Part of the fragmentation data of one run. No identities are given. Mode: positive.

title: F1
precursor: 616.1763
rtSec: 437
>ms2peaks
1) 496.9036/8
2) 498.1577/11
3) 499.1528/8
4) 540.0155/10
5) 557.1591/37
6) 557.9510/9
7) 558.1619/26
8) 559.1797/10
9) 614.1765/15
10) 616.1748/100

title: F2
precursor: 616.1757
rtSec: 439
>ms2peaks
1) 133.0859/4
2) 167.1169/4
3) 350.1439/4
4) 498.1449/11
5) 557.1615/68
6) 558.1682/21
7) 559.1627/7
8) 598.1565/4
9) 614.1755/11
10) 616.1760/100

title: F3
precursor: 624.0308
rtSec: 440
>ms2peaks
1) 477.9872/6
2) 540.0066/13
3) 558.0157/5
4) 622.0289/100

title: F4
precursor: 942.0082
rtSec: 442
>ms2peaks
1) 120.0796/100
2) 129.1006/62
3) 198.0892/42
4) 216.0974/45
5) 356.1346/37
6) 630.9239/36
7) 659.9005/34
8) 716.4413/39
9) 823.5044/47
10) 824.0040/39

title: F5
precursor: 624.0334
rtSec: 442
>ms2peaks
1) 415.9721/4
2) 455.9878/4
3) 477.9895/5
4) 540.0049/13
5) 558.0170/5
6) 622.0297/100

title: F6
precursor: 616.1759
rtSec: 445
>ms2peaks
1) 481.2662/2
2) 498.1521/3
3) 499.1462/2
4) 555.1653/3
5) 556.1716/2
6) 557.1608/44
7) 558.1667/16
8) 559.1722/6
9) 614.1774/8
10) 616.1768/100

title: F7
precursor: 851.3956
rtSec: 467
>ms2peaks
1) 110.0724/10
2) 120.0800/13
3) 129.1014/25
4) 159.0922/10
5) 173.1183/7
6) 186.1140/8
7) 225.1012/9
8) 284.1082/8
9) 437.1938/100
10) 438.1980/20

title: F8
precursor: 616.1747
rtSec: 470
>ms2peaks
1) 166.0818/10
2) 333.8699/10
3) 354.1142/10
4) 378.9072/12
5) 498.1571/12
6) 557.1656/45
7) 558.1655/21
8) 613.3483/14
9) 614.2138/14
10) 616.1729/100

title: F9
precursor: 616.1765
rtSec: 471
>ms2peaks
1) 137.0601/10
2) 356.8157/13
3) 429.4530/8
4) 436.1771/9
5) 479.9309/9
6) 555.1578/16
7) 557.1652/47
8) 558.1616/19
9) 577.8754/10
10) 616.1768/100

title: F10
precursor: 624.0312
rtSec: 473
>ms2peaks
1) 477.9869/5
2) 540.0057/13
3) 558.0146/5
4) 622.0295/100

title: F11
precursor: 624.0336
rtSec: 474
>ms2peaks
1) 475.9920/5
2) 477.9895/6
3) 540.0055/14
4) 558.0143/5
5) 622.0295/100

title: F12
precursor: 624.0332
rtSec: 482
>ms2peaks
1) 477.9872/5
2) 540.0056/16
3) 622.0295/100

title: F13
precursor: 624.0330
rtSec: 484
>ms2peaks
1) 477.9901/5
2) 540.0048/15
3) 558.0152/6
4) 622.0286/100

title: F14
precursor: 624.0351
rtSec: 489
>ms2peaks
1) 477.9899/5
2) 540.0058/13
3) 558.0158/4
4) 622.0288/100

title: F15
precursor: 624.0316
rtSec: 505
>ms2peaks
1) 477.9872/5
2) 540.0051/11
3) 558.0137/5
4) 622.0284/100

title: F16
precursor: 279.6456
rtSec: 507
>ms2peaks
1) 104.1060/15
2) 112.9938/20
3) 124.9992/13
4) 136.9295/20
5) 162.9476/17
6) 163.9546/13
7) 180.9532/18
8) 184.0714/100
9) 192.9580/18
10) 198.9722/13

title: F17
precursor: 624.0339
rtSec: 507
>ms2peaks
1) 477.9884/5
2) 540.0062/13
3) 558.0153/4
4) 622.0286/100

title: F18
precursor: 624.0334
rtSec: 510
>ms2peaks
1) 477.9888/5
2) 540.0045/13
3) 622.0289/100

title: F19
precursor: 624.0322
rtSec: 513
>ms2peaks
1) 477.9874/6
2) 540.0046/13
3) 622.0291/100

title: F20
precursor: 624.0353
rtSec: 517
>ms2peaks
1) 475.9910/4
2) 477.9902/4
3) 540.0056/12
4) 622.0290/100

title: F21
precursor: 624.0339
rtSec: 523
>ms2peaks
1) 393.9696/5
2) 475.9929/4
3) 477.9873/6
4) 540.0045/12
5) 558.0126/4
6) 622.0291/100

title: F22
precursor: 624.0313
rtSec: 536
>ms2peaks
1) 540.0068/16
2) 558.0147/5
3) 622.0284/100

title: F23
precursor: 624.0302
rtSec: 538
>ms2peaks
1) 477.9873/5
2) 540.0047/13
3) 558.0157/4
4) 622.0287/100

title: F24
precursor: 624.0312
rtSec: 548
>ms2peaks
1) 393.9708/5
2) 475.9908/4
3) 477.9872/7
4) 540.0033/15
5) 558.0151/5
6) 622.0287/100

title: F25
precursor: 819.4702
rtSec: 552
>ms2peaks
1) 184.0737/33
2) 221.0526/17
3) 321.1473/17
4) 331.8328/12
5) 421.2321/100
6) 422.2326/48
7) 430.7491/12
8) 504.0855/12
9) 634.5688/13
10) 688.4860/14

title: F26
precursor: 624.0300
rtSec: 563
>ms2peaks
1) 455.9860/4
2) 540.0054/15
3) 558.0153/5
4) 622.0295/100

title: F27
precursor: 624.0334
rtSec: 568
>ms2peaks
1) 477.9888/6
2) 540.0071/12
3) 622.0301/100

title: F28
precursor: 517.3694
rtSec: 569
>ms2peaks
1) 269.9078/11
2) 315.2737/12
3) 316.9899/11
4) 331.2170/13
5) 390.0996/12
6) 419.9790/14
7) 420.1993/11
8) 460.2390/11
9) 466.7211/12
10) 517.3709/100

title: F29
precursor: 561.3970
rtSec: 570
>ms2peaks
1) 232.1034/12
2) 273.0230/12
3) 413.1428/12
4) 419.4123/13
5) 463.9091/13
6) 478.1759/13
7) 481.1224/13
8) 485.2522/12
9) 492.0802/13
10) 561.3942/100

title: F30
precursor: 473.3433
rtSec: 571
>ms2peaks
1) 154.9411/11
2) 173.0006/17
3) 231.0494/11
4) 266.9080/11
5) 292.9436/10
6) 301.0101/10
7) 311.2334/12
8) 342.9642/10
9) 416.7264/13
10) 473.3421/100

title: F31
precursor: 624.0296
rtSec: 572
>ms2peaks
1) 477.9903/7
2) 540.0063/16
3) 558.0144/6
4) 622.0289/100

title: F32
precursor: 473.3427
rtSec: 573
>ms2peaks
1) 151.0149/10
2) 166.9909/10
3) 181.0044/10
4) 199.9062/12
5) 204.0215/11
6) 305.9714/10
7) 319.0659/11
8) 357.3610/11
9) 361.9355/10
10) 473.3452/100

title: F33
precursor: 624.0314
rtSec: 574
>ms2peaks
1) 477.9877/6
2) 540.0061/14
3) 558.0142/5
4) 622.0291/100

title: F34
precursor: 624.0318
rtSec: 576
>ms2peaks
1) 393.9691/4
2) 475.9953/4
3) 477.9905/6
4) 540.0049/12
5) 558.0140/5
6) 622.0283/100

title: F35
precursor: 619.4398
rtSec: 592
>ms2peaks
1) 331.9515/17
2) 393.9669/17
3) 413.9785/13
4) 415.9693/11
5) 455.9891/18
6) 475.9893/15
7) 477.9897/33
8) 540.0056/100
9) 558.0167/36
10) 619.4385/29

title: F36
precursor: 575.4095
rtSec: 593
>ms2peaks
1) 102.0697/14
2) 146.0909/13
3) 210.1071/13
4) 233.0108/13
5) 343.4066/16
6) 454.9592/13
7) 509.7271/13
8) 513.2352/12
9) 534.3948/12
10) 575.4146/100

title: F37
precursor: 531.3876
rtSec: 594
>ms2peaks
1) 162.1276/13
2) 208.8598/13
3) 228.9817/13
4) 303.0196/13
5) 316.9898/14
6) 371.1527/13
7) 416.2187/13
8) 473.1969/15
9) 475.2129/14
10) 531.3850/100

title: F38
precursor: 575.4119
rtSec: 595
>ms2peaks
1) 136.0578/12
2) 273.0196/9
3) 354.8262/9
4) 436.9259/9
5) 438.1418/8
6) 449.0144/9
7) 456.0141/10
8) 490.5757/9
9) 499.8319/10
10) 575.4116/100

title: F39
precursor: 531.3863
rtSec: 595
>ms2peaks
1) 109.0980/9
2) 221.0379/9
3) 224.9848/11
4) 285.9179/10
5) 287.9474/9
6) 301.3555/10
7) 315.2736/9
8) 316.9484/10
9) 432.0639/9
10) 531.3851/100

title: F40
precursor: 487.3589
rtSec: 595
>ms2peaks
1) 145.1231/10
2) 157.9907/10
3) 267.1031/9
4) 276.9635/11
5) 313.2119/9
6) 321.9057/10
7) 335.0273/10
8) 397.1888/15
9) 445.1429/10
10) 487.3596/100

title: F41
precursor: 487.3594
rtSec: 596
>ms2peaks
1) 150.9513/8
2) 201.9770/9
3) 224.9847/12
4) 228.9997/9
5) 302.1056/8
6) 316.9897/10
7) 322.9348/8
8) 379.9112/8
9) 401.1754/8
10) 487.3599/100

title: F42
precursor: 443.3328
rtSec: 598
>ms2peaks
1) 136.9203/12
2) 154.9262/13
3) 181.0213/11
4) 231.9153/9
5) 254.8954/10
6) 329.9539/10
7) 345.8931/10
8) 361.1614/12
9) 398.1953/14
10) 443.3356/100

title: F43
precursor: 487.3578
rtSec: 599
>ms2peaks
1) 271.9452/6
2) 299.7854/6
3) 310.8400/6
4) 313.9003/6
5) 318.1175/6
6) 350.3714/6
7) 357.8541/7
8) 422.8140/6
9) 479.4863/6
10) 487.3583/100

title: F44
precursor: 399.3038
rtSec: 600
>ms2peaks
1) 117.9590/13
2) 131.9730/17
3) 184.0710/18
4) 247.9315/13
5) 269.9730/12
6) 281.8503/12
7) 300.9720/13
8) 309.9494/12
9) 339.2078/14
10) 399.3073/100

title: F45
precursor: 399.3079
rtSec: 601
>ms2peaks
1) 115.9614/19
2) 117.9600/30
3) 184.0743/24
4) 252.9829/15
5) 256.9680/21
6) 347.9949/17
7) 354.9609/17
8) 375.9662/16
9) 395.9623/20
10) 399.3086/100

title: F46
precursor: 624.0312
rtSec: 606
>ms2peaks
1) 475.9936/4
2) 477.9900/5
3) 540.0047/13
4) 558.0173/5
5) 622.0299/100
6) 624.0343/4

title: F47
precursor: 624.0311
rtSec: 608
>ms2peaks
1) 477.9896/5
2) 540.0062/11
3) 558.0150/4
4) 622.0286/100

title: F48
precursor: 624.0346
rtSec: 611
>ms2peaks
1) 393.9685/5
2) 477.9884/5
3) 540.0048/13
4) 558.0121/4
5) 622.0298/100

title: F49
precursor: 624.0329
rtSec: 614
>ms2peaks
1) 393.9714/5
2) 475.9933/5
3) 477.9875/5
4) 540.0059/14
5) 558.0162/7
6) 622.0286/100

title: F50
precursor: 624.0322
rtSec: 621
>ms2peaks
1) 475.9932/4
2) 477.9886/7
3) 540.0063/16
4) 558.0193/5
5) 622.0292/100
6) 624.0359/4

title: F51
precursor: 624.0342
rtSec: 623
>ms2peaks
1) 540.0057/13
2) 622.0300/100

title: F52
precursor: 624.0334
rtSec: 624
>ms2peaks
1) 477.9886/5
2) 540.0049/12
3) 558.0147/4
4) 622.0294/100

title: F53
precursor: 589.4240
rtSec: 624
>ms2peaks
1) 116.0760/9
2) 131.0577/9
3) 173.9783/10
4) 202.9625/12
5) 217.8860/9
6) 256.0023/10
7) 260.9843/8
8) 311.0892/9
9) 507.5006/9
10) 589.4268/100

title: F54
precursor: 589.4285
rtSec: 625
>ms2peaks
1) 267.0217/11
2) 311.0542/14
3) 315.9665/11
4) 377.2160/11
5) 384.9942/13
6) 424.9734/11
7) 474.4835/13
8) 477.2160/11
9) 528.4167/13
10) 589.4298/100

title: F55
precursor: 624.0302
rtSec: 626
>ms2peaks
1) 477.9887/6
2) 540.0045/14
3) 622.0294/100

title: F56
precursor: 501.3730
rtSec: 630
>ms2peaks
1) 191.0196/6
2) 210.9676/9
3) 218.0006/6
4) 230.9585/6
5) 280.0256/6
6) 305.3799/7
7) 330.9381/6
8) 365.0698/6
9) 455.8552/6
10) 501.3746/100

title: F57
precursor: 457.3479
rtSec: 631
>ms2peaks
1) 136.9288/10
2) 183.0532/9
3) 248.0751/9
4) 261.9498/11
5) 264.2742/12
6) 298.9383/9
7) 337.1988/9
8) 376.3043/11
9) 379.3333/10
10) 457.3479/100

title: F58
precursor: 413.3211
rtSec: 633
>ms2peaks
1) 178.8952/15
2) 186.9539/14
3) 319.0766/14
4) 319.1975/19
5) 324.2307/14
6) 331.2095/18
7) 340.2053/14
8) 359.2447/15
9) 376.3145/31
10) 413.3225/100

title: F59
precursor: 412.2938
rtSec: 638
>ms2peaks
1) 136.9669/15
2) 139.9810/17
3) 272.8845/15
4) 293.1852/15
5) 308.8466/15
6) 339.2206/15
7) 348.0282/16
8) 376.3195/100
9) 377.3213/21
10) 410.7226/15

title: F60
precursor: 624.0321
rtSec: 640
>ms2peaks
1) 475.9961/4
2) 477.9876/5
3) 540.0052/15
4) 558.0159/5
5) 622.0283/100

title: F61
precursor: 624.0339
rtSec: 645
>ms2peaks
1) 477.9905/5
2) 540.0054/15
3) 622.0294/100

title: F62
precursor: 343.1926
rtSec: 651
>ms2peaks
1) 105.0672/15
2) 131.0046/11
3) 145.0288/11
4) 180.0150/11
5) 184.0400/11
6) 186.9199/16
7) 205.0518/13
8) 227.1452/10
9) 245.0936/12
10) 343.1934/100

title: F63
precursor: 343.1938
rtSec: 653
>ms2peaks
1) 105.0019/11
2) 119.0191/10
3) 119.0820/12
4) 137.1347/8
5) 165.0219/11
6) 263.1041/9
7) 303.2110/14
8) 319.1864/8
9) 337.2017/16
10) 343.1915/100

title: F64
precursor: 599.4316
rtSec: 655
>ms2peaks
1) 303.2064/10
2) 319.1938/67
3) 320.1947/18
4) 337.2031/100
5) 338.2076/16
6) 343.1873/8
7) 344.1918/7
8) 355.2128/12
9) 479.3423/7
10) 507.8591/5

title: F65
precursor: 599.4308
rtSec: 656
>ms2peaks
1) 175.1325/9
2) 297.0794/10
3) 317.1702/13
4) 319.1935/75
5) 320.1933/23
6) 337.2035/100
7) 337.8305/9
8) 338.2035/26
9) 343.1899/9
10) 355.2122/8

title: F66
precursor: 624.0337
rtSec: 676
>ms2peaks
1) 475.9958/5
2) 477.9906/6
3) 540.0068/12
4) 622.0292/100

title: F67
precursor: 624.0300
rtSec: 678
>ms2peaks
1) 477.9881/6
2) 540.0045/13
3) 558.0143/5
4) 622.0294/100

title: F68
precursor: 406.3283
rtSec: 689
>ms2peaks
1) 257.1051/9
2) 264.2735/11
3) 299.1906/13
4) 321.2094/73
5) 322.2016/18
6) 327.2190/9
7) 339.2181/100
8) 340.2240/25
9) 357.2293/25
10) 360.3248/11

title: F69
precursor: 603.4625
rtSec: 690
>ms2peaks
1) 319.1894/9
2) 321.2083/89
3) 321.2664/7
4) 322.2137/22
5) 323.1920/8
6) 337.2067/7
7) 338.1995/8
8) 339.2192/100
9) 340.2233/33
10) 357.2306/25

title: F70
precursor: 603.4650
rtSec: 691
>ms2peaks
1) 154.9410/10
2) 290.6960/8
3) 309.1223/10
4) 320.1831/9
5) 321.2079/72
6) 322.2085/17
7) 339.2181/100
8) 340.2233/23
9) 341.2281/14
10) 357.2316/38

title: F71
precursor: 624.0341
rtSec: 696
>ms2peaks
1) 540.0043/11
2) 558.0157/5
3) 622.0291/100

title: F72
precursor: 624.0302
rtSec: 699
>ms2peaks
1) 477.9877/5
2) 540.0053/11
3) 622.0292/100

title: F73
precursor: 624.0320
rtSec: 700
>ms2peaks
1) 475.9933/5
2) 477.9879/5
3) 540.0045/15
4) 558.0139/5
5) 622.0284/100

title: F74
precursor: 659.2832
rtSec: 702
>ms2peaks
1) 264.2807/12
2) 275.1051/11
3) 348.0656/10
4) 365.1078/11
5) 368.1145/11
6) 455.2053/11
7) 482.9223/10
8) 617.9011/11
9) 622.0190/11
10) 659.2850/100

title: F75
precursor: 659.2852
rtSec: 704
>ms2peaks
1) 146.0860/10
2) 262.2398/10
3) 287.1306/10
4) 292.0958/12
5) 407.9404/11
6) 429.0820/12
7) 453.5253/11
8) 492.6009/10
9) 616.8427/12
10) 659.2814/100

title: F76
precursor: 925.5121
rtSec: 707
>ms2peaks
1) 184.0750/22
2) 337.2749/100
3) 338.2735/45
4) 341.3043/16
5) 461.5460/17
6) 479.2151/20
7) 589.1400/17
8) 695.1033/16
9) 725.3820/16
10) 925.5103/40

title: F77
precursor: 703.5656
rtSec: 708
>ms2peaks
1) 144.0747/10
2) 184.0734/100
3) 185.0742/15
4) 197.0046/9
5) 337.2716/11
6) 360.3549/9
7) 540.7863/9
8) 604.5215/10
9) 659.2848/17
10) 660.2843/9

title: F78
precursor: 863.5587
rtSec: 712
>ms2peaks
1) 85.0707/14
2) 109.0980/17
3) 184.0702/44
4) 207.9972/17
5) 263.2382/14
6) 264.2635/14
7) 265.2586/19
8) 603.5325/100
9) 604.5361/35
10) 605.5374/21

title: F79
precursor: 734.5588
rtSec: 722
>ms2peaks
1) 111.1189/7
2) 133.0611/7
3) 184.0717/100
4) 185.0735/8
5) 264.2676/17
6) 313.0157/7
7) 339.2878/10
8) 481.7245/8
9) 594.5911/12
10) 670.2781/8

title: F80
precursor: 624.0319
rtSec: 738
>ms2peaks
1) 415.9695/4
2) 475.9944/5
3) 477.9885/7
4) 540.0058/13
5) 558.0152/4
6) 622.0293/100

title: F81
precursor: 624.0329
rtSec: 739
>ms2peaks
1) 393.9703/5
2) 477.9893/6
3) 540.0052/13
4) 558.0143/5
5) 622.0290/100

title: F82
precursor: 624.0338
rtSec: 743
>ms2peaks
1) 477.9879/4
2) 540.0067/11
3) 558.0175/4
4) 622.0282/100

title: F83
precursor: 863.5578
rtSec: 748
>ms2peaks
1) 184.0699/62
2) 185.0718/19
3) 186.0750/15
4) 207.9966/36
5) 267.2588/14
6) 601.5181/19
7) 603.5302/100
8) 604.5330/22
9) 605.5427/30
10) 675.6332/17

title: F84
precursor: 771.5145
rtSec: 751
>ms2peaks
1) 95.0845/14
2) 123.1161/12
3) 184.0733/100
4) 195.0027/25
5) 314.2739/12
6) 339.2929/11
7) 341.3041/10
8) 627.5364/18
9) 629.5433/12
10) 771.5146/14

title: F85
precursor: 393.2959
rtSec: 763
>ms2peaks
1) 125.0002/14
2) 149.0215/20
3) 161.1305/10
4) 162.9494/17
5) 184.0744/28
6) 235.9637/11
7) 265.2711/11
8) 266.2708/11
9) 281.1654/15
10) 393.2992/100

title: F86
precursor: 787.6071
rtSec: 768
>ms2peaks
1) 184.0730/100
2) 185.0745/11
3) 603.5305/9
4) 604.5388/7
5) 605.5477/34
6) 606.5516/9

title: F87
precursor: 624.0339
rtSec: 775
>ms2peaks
1) 475.9955/5
2) 540.0063/13
3) 622.0276/100

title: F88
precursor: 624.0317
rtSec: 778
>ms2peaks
1) 475.9942/4
2) 477.9903/5
3) 540.0050/13
4) 558.0136/6
5) 622.0295/100

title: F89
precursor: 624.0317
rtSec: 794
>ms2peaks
1) 477.9878/5
2) 540.0047/11
3) 558.0182/6
4) 622.0291/100

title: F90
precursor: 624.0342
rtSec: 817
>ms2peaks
1) 477.9875/6
2) 540.0064/16
3) 622.0292/100

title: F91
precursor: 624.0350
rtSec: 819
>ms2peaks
1) 477.9886/5
2) 540.0045/14
3) 558.0147/5
4) 622.0288/100

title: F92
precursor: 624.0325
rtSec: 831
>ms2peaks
1) 477.9866/6
2) 540.0055/14
3) 558.0158/5
4) 622.0289/100

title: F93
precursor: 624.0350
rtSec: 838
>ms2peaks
1) 475.9932/5
2) 477.9876/4
3) 540.0031/13
4) 558.0163/4
5) 622.0284/100

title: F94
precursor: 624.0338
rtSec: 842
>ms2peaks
1) 455.9818/4
2) 477.9880/7
3) 540.0048/14
4) 558.0165/5
5) 622.0306/100

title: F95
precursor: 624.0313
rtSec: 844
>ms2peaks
1) 477.9878/5
2) 540.0049/13
3) 558.0179/5
4) 622.0283/100

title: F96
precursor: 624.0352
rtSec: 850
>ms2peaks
1) 475.9908/6
2) 477.9894/7
3) 540.0045/15
4) 622.0286/100
5) 624.0372/4

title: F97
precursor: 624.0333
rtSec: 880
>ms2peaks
1) 413.9732/6
2) 540.0056/13
3) 558.0157/5
4) 622.0305/100

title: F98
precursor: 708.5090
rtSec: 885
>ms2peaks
1) 439.1924/12
2) 495.2614/100
3) 551.3302/82
4) 552.3320/36
5) 607.3900/72
6) 608.3921/19
7) 609.4036/20
8) 663.4493/57
9) 664.4467/35
10) 665.4525/13

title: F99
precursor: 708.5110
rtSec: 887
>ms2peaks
1) 439.1993/25
2) 495.2647/72
3) 496.2711/31
4) 551.3260/53
5) 552.3289/32
6) 607.3851/100
7) 608.3922/28
8) 609.3876/17
9) 663.4528/70
10) 664.4469/23

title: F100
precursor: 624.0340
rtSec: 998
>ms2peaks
1) 477.9890/5
2) 540.0070/15
3) 558.0171/4
4) 622.0298/100

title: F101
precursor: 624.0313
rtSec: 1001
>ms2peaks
1) 477.9862/5
2) 540.0048/12
3) 558.0163/4
4) 622.0292/100

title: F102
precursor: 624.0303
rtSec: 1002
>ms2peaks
1) 477.9873/5
2) 540.0042/15
3) 558.0154/5
4) 622.0287/100

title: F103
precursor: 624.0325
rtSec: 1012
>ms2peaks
1) 477.9876/4
2) 540.0043/12
3) 558.0150/5
4) 622.0286/100

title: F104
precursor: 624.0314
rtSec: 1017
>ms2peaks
1) 477.9867/6
2) 540.0058/13
3) 558.0148/5
4) 622.0280/100

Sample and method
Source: Homo sapiens
Acquired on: maXis
Run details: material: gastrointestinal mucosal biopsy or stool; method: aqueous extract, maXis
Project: Human dataset
MassIVE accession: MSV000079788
